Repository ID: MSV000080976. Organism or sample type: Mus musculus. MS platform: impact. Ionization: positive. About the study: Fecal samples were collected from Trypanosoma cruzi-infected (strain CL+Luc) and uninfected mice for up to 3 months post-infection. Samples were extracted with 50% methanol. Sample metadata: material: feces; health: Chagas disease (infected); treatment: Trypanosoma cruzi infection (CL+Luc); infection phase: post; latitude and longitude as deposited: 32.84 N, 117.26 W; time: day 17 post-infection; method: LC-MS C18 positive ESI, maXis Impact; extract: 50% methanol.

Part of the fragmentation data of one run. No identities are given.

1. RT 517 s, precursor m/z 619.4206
mz = [79.0699, 99.0838, 115.0787, 117.0944, 133.0906, 157.1250, 175.1368, 177.1138, 233.1791, 313.2011, 331.2046, 371.2423, 389.2509, 447.2951, 481.2562, 491.3291, 505.3414, 539.2983, 563.3783, 597.3516, 616.0530, 616.4032]
intensity = [38, 30, 36, 88, 54, 41, 68, 49, 31, 50, 39, 35, 59, 99, 37, 39, 100, 50, 56, 72, 35, 38]

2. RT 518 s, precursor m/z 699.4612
mz = [99.0861, 117.0588, 117.0952, 157.1272, 175.1359, 184.0757, 186.1271, 233.1795, 255.1630, 331.1726, 331.2119, 389.2209, 389.2578, 447.2587, 447.2949, 505.3063, 563.3379, 621.3832, 670.4608, 670.9572, 679.4326, 699.4615]
intensity = [1, 2, 4, 1, 3, 1, 2, 2, 1, 1, 2, 2, 2, 2, 3, 3, 3, 2, 3, 2, 2, 100]

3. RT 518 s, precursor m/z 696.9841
mz = [115.0784, 117.0568, 117.0946, 133.0904, 157.1072, 157.1251, 175.1364, 233.1789, 313.2011, 331.2146, 389.2179, 389.2523, 447.2565, 447.2994, 505.3026, 563.3401, 621.3817, 670.4592, 670.9654, 679.4306, 692.9789, 693.4769]
intensity = [29, 34, 100, 17, 20, 39, 52, 33, 19, 21, 34, 47, 33, 32, 42, 39, 40, 35, 23, 31, 18, 28]

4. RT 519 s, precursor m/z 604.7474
mz = [99.0853, 117.0941, 133.0892, 144.0830, 175.1372, 177.1226, 233.1758, 313.2004, 331.2123, 389.2505, 404.2415, 429.2853, 433.2624, 437.2317, 447.2959, 503.3199, 505.3369, 506.3412, 549.3409, 553.3290, 563.3784, 601.7086]
intensity = [30, 87, 35, 30, 47, 28, 42, 50, 52, 100, 30, 34, 29, 39, 99, 35, 97, 29, 38, 45, 80, 38]

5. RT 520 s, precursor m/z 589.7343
mz = [81.0347, 117.0964, 133.0907, 157.1262, 175.1368, 313.2030, 331.2124, 389.2528, 393.2058, 411.2574, 445.2799, 447.2971, 498.3149, 505.3336, 509.2992, 510.2940, 562.3713, 563.3747, 585.3701, 586.7188, 587.0425, 587.3712]
intensity = [22, 74, 25, 23, 44, 46, 37, 56, 23, 34, 23, 100, 23, 40, 30, 22, 22, 30, 23, 35, 23, 22]

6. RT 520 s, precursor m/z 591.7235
mz = [89.0639, 115.0787, 117.0947, 133.0905, 144.0795, 175.1376, 233.1773, 313.2005, 331.2130, 371.2495, 389.2542, 393.2116, 411.2489, 440.2676, 447.2941, 451.2558, 505.3343, 527.3339, 563.3788, 564.3754, 567.3438, 591.7211]
intensity = [5, 6, 14, 6, 6, 8, 6, 5, 6, 6, 10, 9, 5, 5, 11, 5, 11, 5, 7, 5, 8, 100]

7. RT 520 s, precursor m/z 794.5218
mz = [99.0850, 103.0420, 117.0949, 157.1077, 157.1247, 175.1365, 186.1272, 233.1776, 244.1717, 331.2141, 389.2533, 405.2109, 447.2947, 463.2522, 505.3396, 521.2892, 563.3775, 579.3370, 637.3766, 695.4255, 753.4587, 794.5212]
intensity = [4, 2, 7, 4, 3, 4, 4, 4, 2, 2, 3, 2, 4, 3, 3, 3, 2, 2, 3, 2, 2, 100]

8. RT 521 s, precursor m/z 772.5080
mz = [87.0480, 99.0836, 103.0424, 117.0947, 157.1091, 175.1362, 186.1275, 215.1492, 233.1786, 313.2014, 331.2096, 389.2509, 419.2270, 447.2939, 477.2668, 505.3350, 535.3099, 593.3496, 651.3959, 709.4323, 767.4760, 772.5072]
intensity = [2, 2, 2, 9, 2, 4, 3, 2, 3, 2, 2, 4, 2, 4, 2, 3, 2, 4, 3, 3, 4, 100]

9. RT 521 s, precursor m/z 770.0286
mz = [99.0842, 103.0433, 115.0789, 117.0947, 157.1067, 157.1257, 175.1361, 186.1273, 233.1778, 331.2119, 361.1866, 389.2552, 447.2935, 477.2704, 505.3334, 535.3118, 593.3521, 651.3968, 709.4316, 766.5149, 767.4775, 768.4829]
intensity = [23, 24, 31, 100, 35, 41, 61, 42, 39, 29, 24, 34, 28, 23, 28, 23, 29, 27, 32, 20, 44, 24]

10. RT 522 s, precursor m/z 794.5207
mz = [87.0480, 99.0846, 103.0427, 117.0954, 157.1083, 157.1261, 175.1357, 186.1271, 215.1480, 233.1762, 313.1987, 347.1712, 389.2540, 405.2107, 447.2936, 505.3342, 563.3720, 579.3364, 637.3771, 695.4180, 753.4607, 794.5192]
intensity = [2, 3, 2, 6, 4, 3, 5, 4, 2, 3, 2, 2, 5, 2, 4, 2, 2, 2, 3, 4, 4, 100]

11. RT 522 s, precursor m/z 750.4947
mz = [99.0853, 103.0430, 115.0799, 117.0942, 157.1083, 157.1243, 175.1357, 186.1277, 233.1780, 389.2534, 433.2423, 447.2947, 505.3359, 563.3749, 607.3647, 665.4078, 723.4484, 747.4797, 747.8162, 748.1550, 748.4850, 750.4932]
intensity = [3, 3, 3, 6, 3, 3, 7, 3, 3, 5, 3, 5, 4, 2, 3, 3, 3, 6, 8, 5, 3, 100]

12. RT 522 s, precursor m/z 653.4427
mz = [87.0482, 89.0623, 99.0843, 115.0792, 117.0947, 133.0889, 144.0826, 157.1275, 175.1379, 177.1155, 233.1758, 313.2023, 333.1898, 389.2523, 447.2887, 477.2875, 505.3365, 549.3517, 563.3779, 565.3603, 650.0809, 650.4230]
intensity = [45, 31, 30, 48, 100, 80, 31, 51, 97, 34, 42, 33, 28, 50, 44, 28, 31, 35, 40, 28, 40, 37]

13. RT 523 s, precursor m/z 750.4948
mz = [99.0844, 103.0428, 117.0943, 157.1075, 157.1248, 175.1363, 186.1272, 233.1783, 375.2016, 389.2527, 433.2420, 447.2942, 491.2822, 505.3359, 563.3759, 607.3698, 723.4526, 747.4850, 747.8181, 748.1561, 748.4899, 750.4927]
intensity = [2, 2, 5, 2, 2, 4, 2, 3, 2, 3, 2, 3, 2, 3, 2, 2, 2, 6, 8, 4, 3, 100]

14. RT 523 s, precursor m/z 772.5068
mz = [81.0357, 99.0848, 115.0792, 117.0948, 157.1072, 157.1272, 175.1359, 186.1253, 233.1776, 313.2023, 331.2129, 389.2535, 419.2247, 447.2924, 477.2669, 505.3370, 563.3757, 593.3489, 651.3927, 709.4329, 767.4736, 772.5062]
intensity = [2, 3, 3, 9, 3, 5, 6, 2, 5, 2, 2, 5, 3, 5, 2, 2, 3, 3, 3, 3, 2, 100]

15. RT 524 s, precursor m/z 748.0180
mz = [99.0844, 103.0416, 115.0793, 117.0942, 157.1080, 157.1271, 161.0841, 175.1363, 186.1276, 233.1776, 375.1986, 389.2514, 433.2416, 447.2923, 491.2818, 505.3359, 549.3276, 607.3693, 665.4071, 723.4522, 744.8448, 745.1864]
intensity = [27, 24, 46, 100, 24, 48, 28, 96, 32, 39, 44, 44, 30, 47, 35, 31, 42, 41, 30, 44, 27, 36]

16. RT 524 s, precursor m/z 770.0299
mz = [87.0488, 99.0850, 115.0783, 117.0949, 137.1116, 157.1068, 157.1261, 175.1371, 186.1260, 233.1769, 389.2529, 419.2301, 447.2898, 505.3350, 535.3085, 651.3870, 679.4555, 709.4388, 766.0082, 766.5197, 767.0209, 767.4812]
intensity = [38, 41, 37, 98, 31, 29, 35, 98, 57, 53, 44, 27, 45, 29, 29, 23, 21, 36, 22, 100, 67, 31]

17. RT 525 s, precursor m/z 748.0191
mz = [87.0492, 99.0857, 103.0426, 115.0786, 117.0950, 157.1087, 157.1256, 175.1371, 186.1276, 233.1782, 313.1997, 375.1990, 389.2534, 433.2405, 447.2906, 505.3327, 549.3289, 607.3712, 665.4080, 723.4522, 744.4997, 745.5115]
intensity = [23, 26, 32, 27, 100, 28, 35, 71, 34, 44, 26, 21, 39, 21, 40, 29, 25, 25, 46, 31, 36, 24]

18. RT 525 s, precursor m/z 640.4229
mz = [99.0846, 115.0796, 117.0946, 133.0909, 157.1259, 175.1360, 313.2020, 331.2090, 389.2502, 447.2952, 505.3336, 506.3391, 563.3798, 621.4150, 637.4141, 637.6838, 637.7391, 638.0626, 638.3757, 638.4222, 638.7073, 640.4210]
intensity = [4, 5, 13, 8, 4, 9, 4, 7, 10, 14, 7, 4, 7, 6, 9, 6, 4, 4, 5, 7, 6, 100]

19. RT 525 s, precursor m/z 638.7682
mz = [87.0495, 99.0855, 115.0785, 117.0953, 133.0888, 157.1274, 175.1378, 313.2013, 331.2117, 368.2103, 389.2532, 397.2266, 433.2780, 447.2966, 505.3299, 506.3389, 553.3192, 563.3723, 597.3508, 621.4170, 635.4212, 635.7447]
intensity = [34, 38, 26, 100, 48, 19, 33, 31, 48, 19, 49, 21, 22, 73, 63, 21, 19, 35, 36, 34, 36, 31]

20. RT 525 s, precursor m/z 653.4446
mz = [87.0494, 89.0633, 99.0852, 115.0789, 117.0946, 133.0893, 157.1230, 175.1370, 233.1767, 313.2009, 389.2519, 447.2952, 505.3369, 561.3510, 563.3807, 583.3246, 593.3703, 622.3920, 641.3688, 650.0814, 650.4221, 650.7547]
intensity = [26, 47, 29, 33, 100, 51, 26, 90, 57, 39, 64, 97, 72, 27, 49, 32, 27, 30, 39, 30, 34, 26]

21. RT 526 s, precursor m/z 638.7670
mz = [89.0625, 99.0843, 115.0780, 117.0940, 133.0888, 157.1277, 175.1372, 177.1170, 233.1790, 313.2060, 331.2131, 371.2446, 389.2533, 447.2901, 481.2628, 505.3354, 513.3209, 539.3100, 563.3782, 597.3495, 621.4212, 636.0734]
intensity = [27, 33, 23, 100, 43, 27, 60, 31, 45, 33, 39, 23, 83, 66, 25, 64, 35, 35, 39, 29, 29, 28]

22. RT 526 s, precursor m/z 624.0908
mz = [99.0848, 117.0941, 133.0902, 157.1244, 166.0941, 175.1355, 177.1159, 186.1274, 313.2012, 331.2133, 371.2399, 389.2512, 437.2368, 447.2939, 495.2781, 505.3323, 549.3479, 563.3794, 620.7338, 621.4109, 622.0291, 622.4255]
intensity = [26, 100, 44, 32, 23, 55, 47, 22, 27, 25, 32, 46, 23, 49, 24, 44, 36, 25, 24, 70, 65, 23]

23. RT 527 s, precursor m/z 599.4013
mz = [115.0794, 117.0952, 133.0895, 175.1373, 233.1792, 255.1573, 313.2013, 363.1639, 389.2511, 447.2915, 483.2926, 505.3347, 506.3427, 512.3135, 563.3685, 581.3841, 595.3340, 596.0560, 596.3936, 596.7259, 597.0626, 597.3954]
intensity = [12, 20, 10, 18, 6, 6, 11, 12, 20, 22, 8, 11, 6, 7, 9, 7, 9, 71, 100, 47, 23, 18]

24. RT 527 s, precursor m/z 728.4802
mz = [87.0484, 99.0852, 115.0808, 117.0571, 117.0941, 133.0908, 157.1057, 157.1257, 175.1367, 186.1094, 233.1781, 331.2101, 389.2132, 389.2533, 447.2559, 447.2937, 505.3020, 505.3339, 563.3444, 621.3877, 679.4343, 728.4809]
intensity = [2, 2, 2, 4, 7, 2, 2, 3, 4, 2, 3, 2, 2, 4, 3, 3, 3, 4, 3, 3, 3, 100]

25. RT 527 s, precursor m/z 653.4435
mz = [99.0840, 115.0800, 117.0952, 133.0888, 157.1246, 175.1364, 177.1177, 233.1775, 331.2080, 389.2559, 447.2924, 505.3414, 535.3428, 563.3863, 583.3290, 641.3796, 649.7491, 650.0865, 650.4204, 650.7469, 651.4197, 651.9388]
intensity = [22, 60, 72, 53, 31, 44, 42, 39, 23, 38, 43, 32, 22, 27, 26, 27, 46, 100, 58, 31, 34, 28]

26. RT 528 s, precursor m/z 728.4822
mz = [99.0842, 117.0583, 117.0949, 157.1256, 175.1005, 175.1372, 186.1259, 233.1775, 313.2005, 331.2101, 371.2428, 389.2159, 389.2514, 447.2897, 505.3010, 563.3735, 621.3860, 679.4222, 699.4797, 699.9813, 703.7955, 728.4810]
intensity = [2, 3, 6, 3, 2, 4, 2, 2, 2, 2, 1, 2, 5, 4, 4, 3, 3, 2, 2, 2, 2, 100]

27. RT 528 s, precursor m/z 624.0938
mz = [89.0625, 117.0944, 133.0906, 157.1248, 175.1355, 177.1176, 233.1815, 313.2029, 331.2123, 371.2413, 389.2514, 404.2413, 437.2368, 447.2951, 448.2933, 505.3358, 553.3190, 563.3770, 579.3692, 611.3661, 621.4183, 622.0303]
intensity = [43, 100, 64, 30, 83, 42, 31, 35, 45, 38, 97, 30, 47, 83, 39, 68, 46, 45, 32, 50, 89, 70]

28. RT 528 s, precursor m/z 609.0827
mz = [89.0652, 99.0844, 115.0802, 117.0936, 133.0885, 157.1245, 175.1359, 177.1157, 233.1762, 313.2010, 331.2127, 389.2531, 393.2086, 429.2816, 447.2879, 469.2900, 498.3126, 505.3403, 567.3342, 606.0577, 606.3986, 606.7287]
intensity = [31, 32, 42, 100, 57, 33, 90, 56, 31, 44, 53, 78, 41, 39, 83, 32, 49, 99, 35, 45, 38, 31]

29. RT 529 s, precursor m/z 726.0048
mz = [99.0835, 117.0583, 117.0949, 157.1270, 175.1355, 186.1271, 233.1773, 389.2216, 389.2472, 447.2570, 447.2950, 505.2955, 505.3323, 563.3411, 563.3772, 621.3801, 679.4289, 699.4740, 699.9872, 703.4630, 722.4905, 723.4661]
intensity = [33, 22, 100, 22, 68, 37, 39, 31, 37, 36, 39, 36, 20, 23, 23, 34, 22, 24, 26, 20, 31, 22]

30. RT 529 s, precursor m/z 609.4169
mz = [89.0638, 99.0845, 115.0793, 117.0946, 175.1353, 177.1158, 233.1781, 313.1981, 331.2099, 371.2403, 389.2527, 393.2107, 411.2474, 447.2912, 451.2486, 469.2894, 505.3386, 509.3001, 563.3795, 567.3398, 606.0644, 606.3929]
intensity = [25, 30, 34, 100, 56, 26, 29, 29, 35, 41, 78, 55, 26, 75, 30, 26, 60, 37, 53, 54, 30, 43]

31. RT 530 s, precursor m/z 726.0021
mz = [117.0575, 117.0948, 157.1260, 175.1010, 175.1370, 186.1271, 233.1764, 331.2124, 389.2139, 389.2507, 447.2643, 505.2986, 505.3336, 563.3524, 621.3896, 679.4196, 680.4348, 699.9864, 703.4579, 722.4926, 723.0007, 723.4822]
intensity = [40, 90, 38, 41, 100, 36, 56, 28, 52, 52, 48, 32, 40, 40, 41, 44, 24, 35, 24, 83, 35, 41]

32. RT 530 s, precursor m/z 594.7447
mz = [99.0838, 115.0790, 117.0945, 133.0902, 175.1368, 233.1784, 313.2034, 331.2082, 349.1870, 371.2374, 389.2520, 407.2257, 447.2942, 465.2629, 476.2961, 505.3298, 523.3113, 563.3785, 581.3555, 591.3790, 591.7197, 592.3786]
intensity = [38, 39, 100, 37, 59, 47, 48, 36, 37, 23, 94, 20, 72, 24, 19, 50, 21, 36, 22, 25, 38, 32]

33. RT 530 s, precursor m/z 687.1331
mz = [87.0474, 89.0628, 99.0847, 117.0949, 133.0897, 144.0811, 157.1283, 175.1359, 177.1158, 233.1762, 389.2513, 447.2892, 505.3311, 629.4199, 629.7584, 630.0897, 683.4227, 684.1082, 684.4451, 684.9590, 685.2073, 685.4607]
intensity = [36, 34, 38, 85, 91, 42, 33, 100, 58, 34, 35, 34, 40, 37, 39, 32, 33, 60, 43, 69, 68, 97]

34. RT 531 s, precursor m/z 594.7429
mz = [115.0776, 117.0955, 133.0901, 144.0801, 157.1253, 175.1360, 233.1781, 313.2014, 331.2086, 349.1861, 371.2437, 389.2513, 390.2598, 407.2324, 447.2933, 476.2968, 505.3333, 506.3340, 563.3741, 581.3499, 591.7180, 592.3736]
intensity = [32, 56, 42, 34, 22, 39, 23, 29, 37, 35, 26, 71, 35, 23, 100, 34, 65, 28, 29, 35, 33, 34]

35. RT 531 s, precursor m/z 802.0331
mz = [99.0856, 103.0424, 117.0953, 157.1250, 175.1361, 186.1279, 215.1496, 233.1785, 313.1999, 331.2154, 389.2504, 419.2258, 447.2950, 477.2696, 505.3384, 535.3071, 563.3741, 593.3524, 651.3964, 709.4330, 767.4775, 802.0310]
intensity = [2, 3, 5, 3, 6, 5, 2, 3, 3, 2, 5, 3, 5, 3, 4, 3, 2, 3, 4, 3, 3, 100]

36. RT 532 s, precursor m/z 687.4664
mz = [87.0486, 89.0648, 99.0847, 115.0805, 117.0954, 133.0896, 157.1253, 175.1379, 177.1150, 233.1782, 313.2026, 389.2534, 447.2945, 505.3332, 629.7574, 684.1075, 684.4348, 684.9575, 685.2101, 685.4662, 685.7240, 685.9610]
intensity = [28, 51, 50, 31, 94, 76, 70, 100, 42, 41, 35, 48, 45, 44, 45, 37, 38, 44, 64, 73, 41, 42]

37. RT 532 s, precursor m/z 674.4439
mz = [89.0643, 117.0951, 133.0895, 157.1257, 175.1373, 177.1155, 389.2449, 391.2344, 393.2092, 447.2881, 637.4119, 651.4271, 653.4019, 670.4609, 670.9598, 671.4609, 671.7595, 671.9574, 672.0828, 672.4199, 672.7430, 674.4428]
intensity = [5, 11, 13, 6, 5, 6, 6, 5, 5, 5, 5, 4, 4, 8, 100, 67, 7, 20, 5, 7, 4, 94]

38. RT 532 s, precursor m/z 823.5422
mz = [99.0847, 103.0439, 117.0952, 133.0893, 157.1073, 157.1252, 175.1369, 186.1281, 233.1778, 389.2526, 405.2108, 447.2956, 505.3357, 521.2910, 563.3757, 579.3378, 621.4183, 637.3741, 695.4213, 753.4655, 811.5005, 823.5436]
intensity = [4, 3, 10, 3, 3, 5, 8, 4, 5, 6, 3, 6, 4, 3, 4, 4, 3, 3, 4, 4, 3, 100]

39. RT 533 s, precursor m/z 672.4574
mz = [89.0652, 117.0954, 133.0893, 144.0802, 157.1087, 157.1287, 175.1372, 177.1175, 233.1768, 389.2498, 437.2438, 447.2950, 505.3385, 535.3474, 549.3578, 563.3847, 593.3882, 623.3909, 669.4509, 669.9524, 670.1123, 670.4591]
intensity = [3, 8, 4, 3, 3, 3, 6, 3, 4, 5, 2, 4, 2, 3, 3, 3, 2, 2, 18, 14, 3, 100]

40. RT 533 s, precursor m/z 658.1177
mz = [87.0490, 89.0639, 115.0790, 117.0952, 133.0905, 157.1264, 175.1360, 177.1157, 233.1793, 313.2025, 331.2136, 389.2513, 447.2934, 477.2982, 491.3008, 505.3309, 507.3123, 563.3815, 621.4182, 654.7655, 655.0884, 655.4355]
intensity = [23, 30, 38, 100, 45, 32, 44, 22, 42, 22, 22, 40, 47, 19, 18, 35, 22, 20, 30, 47, 48, 29]

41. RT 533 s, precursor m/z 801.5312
mz = [99.0843, 103.0428, 115.0799, 117.0949, 157.1070, 157.1266, 175.1367, 186.1277, 215.1471, 233.1790, 331.2138, 361.1852, 389.2533, 419.2289, 447.2959, 477.2711, 505.3352, 535.3099, 651.3962, 709.4407, 767.4775, 801.5304]
intensity = [3, 3, 3, 6, 3, 3, 8, 4, 2, 4, 2, 3, 6, 4, 5, 3, 4, 3, 3, 3, 4, 100]

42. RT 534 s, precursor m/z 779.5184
mz = [99.0844, 117.0948, 157.1071, 157.1250, 161.0858, 175.1364, 186.1280, 215.1502, 233.1786, 375.2039, 389.2527, 433.2400, 447.2955, 491.2835, 505.3374, 549.3276, 563.3762, 607.3676, 621.4252, 665.4121, 723.4510, 779.5193]
intensity = [3, 7, 3, 2, 2, 5, 4, 2, 2, 3, 3, 3, 5, 2, 4, 3, 2, 3, 2, 4, 3, 100]

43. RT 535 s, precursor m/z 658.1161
mz = [87.0478, 99.0853, 108.0904, 115.0789, 117.0946, 133.0894, 157.1250, 175.1372, 177.1167, 233.1784, 313.1992, 389.2544, 447.2924, 491.3223, 505.3371, 549.3477, 563.3751, 621.4216, 654.7595, 655.1002, 655.4333, 655.9393]
intensity = [47, 46, 43, 50, 100, 81, 66, 83, 38, 37, 33, 64, 60, 33, 67, 34, 65, 37, 43, 54, 51, 35]

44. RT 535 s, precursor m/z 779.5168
mz = [87.0484, 99.0840, 115.0789, 117.0949, 157.1084, 157.1252, 175.1365, 186.1266, 371.2445, 389.2550, 433.2465, 438.2887, 447.2944, 491.2834, 505.3345, 549.3264, 563.3826, 607.3672, 621.4203, 665.4140, 723.4516, 779.5175]
intensity = [2, 2, 2, 9, 2, 4, 6, 4, 2, 4, 3, 2, 5, 3, 4, 4, 3, 3, 2, 3, 3, 100]

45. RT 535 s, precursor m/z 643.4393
mz = [87.0488, 99.0821, 115.0797, 117.0956, 133.0897, 157.1261, 175.1370, 177.1156, 233.1773, 389.2524, 421.2414, 447.2945, 505.3322, 563.3806, 579.3740, 621.4228, 640.0788, 640.4175, 640.7537, 641.0860, 641.4315, 641.9373]
intensity = [42, 65, 49, 100, 62, 32, 66, 51, 42, 53, 28, 45, 42, 51, 35, 41, 62, 77, 58, 40, 38, 36]

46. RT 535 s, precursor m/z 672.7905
mz = [89.0649, 99.0843, 115.0793, 117.0945, 133.0903, 175.1360, 177.1136, 233.1786, 389.2460, 447.2947, 505.3353, 506.3279, 549.3694, 563.3799, 564.3816, 593.3751, 621.4182, 669.4413, 669.7661, 669.9565, 670.4557, 670.9604]
intensity = [6, 9, 6, 12, 9, 11, 5, 5, 7, 11, 5, 6, 5, 6, 4, 6, 5, 17, 5, 16, 100, 64]

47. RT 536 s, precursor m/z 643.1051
mz = [87.0471, 89.0652, 115.0775, 117.0943, 133.0895, 144.0811, 157.1255, 175.1364, 233.1799, 313.2002, 389.2517, 433.2726, 447.2936, 449.2776, 463.2907, 505.3326, 549.3503, 563.3795, 621.4206, 640.0693, 640.4200, 641.4374]
intensity = [38, 44, 38, 100, 81, 31, 44, 51, 50, 37, 59, 38, 58, 34, 29, 49, 35, 36, 29, 49, 63, 30]

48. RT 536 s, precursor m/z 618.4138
mz = [117.0945, 157.1265, 175.1339, 233.1748, 313.2028, 331.2113, 347.2045, 363.1624, 371.2398, 389.2528, 421.2085, 447.2947, 505.3344, 537.2842, 563.3746, 615.0529, 615.4061, 615.6663, 615.7395, 616.0735, 616.4095, 616.7469]
intensity = [20, 13, 22, 9, 10, 13, 8, 8, 9, 21, 8, 20, 13, 7, 10, 11, 100, 8, 93, 76, 22, 9]

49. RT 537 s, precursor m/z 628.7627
mz = [89.0631, 99.0844, 115.0807, 117.0942, 133.0908, 157.1231, 175.1361, 177.1152, 233.1774, 313.2021, 389.2542, 447.2916, 505.3353, 563.3738, 593.3853, 621.4241, 625.4072, 625.7460, 626.0825, 626.4180, 626.6736, 626.9244]
intensity = [35, 26, 27, 100, 61, 26, 71, 26, 25, 26, 59, 44, 42, 31, 25, 23, 52, 51, 28, 44, 43, 63]

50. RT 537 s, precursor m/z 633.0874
mz = [99.0861, 115.0806, 117.0951, 133.0893, 157.1251, 175.1372, 177.1193, 313.2018, 331.2112, 371.2467, 389.2536, 447.2951, 505.3064, 505.3318, 563.3779, 621.4186, 629.7318, 630.0814, 630.4155, 630.7517, 631.0836, 631.4147]
intensity = [3, 4, 13, 3, 6, 7, 3, 3, 3, 3, 6, 7, 5, 5, 4, 3, 4, 94, 100, 67, 27, 11]

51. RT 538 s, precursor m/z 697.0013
mz = [99.0850, 115.0791, 117.0954, 157.1255, 175.1372, 186.1284, 233.1786, 313.2001, 331.2117, 371.2428, 389.2549, 447.2928, 448.2995, 505.3363, 506.3412, 563.3774, 564.3804, 621.4206, 622.4223, 679.4611, 693.4540, 693.7858]
intensity = [32, 24, 100, 33, 71, 30, 33, 27, 29, 23, 72, 93, 21, 79, 21, 74, 24, 50, 22, 45, 27, 32]

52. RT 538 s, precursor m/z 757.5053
mz = [99.0846, 115.0793, 117.0945, 157.1085, 157.1256, 175.1358, 186.1280, 233.1788, 313.2011, 331.2124, 389.2191, 389.2532, 438.2922, 447.2947, 496.3313, 505.3321, 554.3752, 563.3743, 621.4111, 679.4539, 737.4810, 757.5023]
intensity = [4, 4, 12, 5, 5, 8, 4, 6, 4, 4, 3, 8, 3, 9, 3, 8, 3, 5, 4, 5, 5, 100]

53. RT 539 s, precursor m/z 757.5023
mz = [99.0851, 115.0788, 117.0943, 157.1076, 157.1267, 175.1362, 186.1278, 233.1781, 313.2019, 389.2186, 389.2517, 409.2701, 438.2882, 447.2927, 467.3115, 496.3306, 505.3341, 563.3754, 621.4134, 679.4529, 737.4896, 757.5015]
intensity = [5, 3, 11, 3, 4, 9, 4, 5, 3, 4, 7, 3, 3, 9, 4, 3, 6, 6, 5, 4, 4, 100]

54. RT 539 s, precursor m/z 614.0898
mz = [87.0483, 89.0638, 117.0945, 133.0896, 175.1369, 177.1160, 233.1768, 331.2088, 349.1850, 389.2499, 407.2273, 419.2592, 447.2951, 505.3331, 563.3776, 565.3625, 581.3452, 610.7352, 611.0711, 611.3912, 611.8875, 612.3935]
intensity = [18, 20, 48, 28, 43, 21, 19, 15, 13, 33, 16, 13, 37, 27, 16, 12, 21, 32, 24, 100, 57, 32]

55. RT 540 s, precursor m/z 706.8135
mz = [87.0486, 89.0636, 99.0853, 115.0792, 117.0951, 133.0894, 144.0805, 157.1271, 166.0946, 175.1352, 177.1137, 184.0769, 188.1080, 233.1779, 389.2509, 391.2349, 447.2792, 520.3234, 609.4013, 670.4562, 697.4339, 703.7962]
intensity = [18, 20, 22, 26, 39, 37, 12, 21, 15, 33, 19, 100, 13, 16, 17, 12, 15, 12, 11, 19, 14, 20]

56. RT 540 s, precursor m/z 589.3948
mz = [99.0834, 117.0960, 157.1071, 175.1371, 186.1241, 233.1759, 299.1436, 300.1469, 301.1582, 313.2013, 331.2118, 389.2564, 390.2560, 391.1945, 447.2935, 449.2362, 505.3414, 563.3738, 586.0519, 586.3883, 586.7238, 587.0560]
intensity = [15, 37, 19, 24, 16, 15, 28, 26, 23, 17, 20, 33, 17, 15, 31, 13, 18, 19, 55, 100, 46, 17]

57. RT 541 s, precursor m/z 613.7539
mz = [87.0476, 99.0839, 115.0790, 117.0943, 133.0904, 175.1365, 177.1140, 233.1778, 313.2009, 331.2076, 349.1851, 389.2498, 447.2904, 465.2727, 505.3333, 563.3694, 581.3472, 610.3970, 610.7250, 611.0695, 611.3909, 611.8938]
intensity = [34, 32, 29, 100, 56, 63, 32, 29, 38, 38, 38, 70, 83, 29, 79, 50, 34, 29, 41, 29, 88, 87]

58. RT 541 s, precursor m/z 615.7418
mz = [89.0640, 99.0850, 117.0950, 133.0892, 157.1081, 157.1257, 175.1373, 177.1145, 313.2010, 331.2086, 349.1880, 389.2539, 447.2938, 448.2996, 476.2980, 505.3354, 506.3361, 563.3704, 581.3522, 612.3898, 612.7200, 615.7404]
intensity = [5, 5, 14, 6, 4, 7, 10, 4, 6, 5, 7, 16, 17, 5, 5, 15, 4, 9, 4, 4, 4, 100]

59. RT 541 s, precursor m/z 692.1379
mz = [87.0480, 99.0847, 115.0786, 117.0943, 133.0888, 157.1251, 175.1369, 177.1165, 233.1770, 331.2091, 389.2517, 393.2099, 447.2957, 505.3375, 563.3765, 609.3837, 621.4185, 679.4621, 688.7847, 689.1212, 689.4565, 689.7890]
intensity = [27, 45, 38, 100, 41, 48, 65, 27, 33, 28, 56, 19, 51, 56, 40, 19, 32, 29, 30, 29, 26, 23]

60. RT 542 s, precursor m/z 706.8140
mz = [89.0645, 115.0789, 117.0951, 133.0901, 144.0818, 157.1091, 157.1256, 166.0938, 175.1359, 177.1148, 184.0770, 233.1762, 389.2531, 447.2932, 505.3343, 648.7767, 649.1168, 653.4073, 670.4552, 703.4663, 703.8000, 704.1374]
intensity = [12, 9, 37, 23, 14, 8, 20, 9, 33, 13, 100, 12, 12, 12, 9, 9, 10, 8, 12, 12, 13, 9]
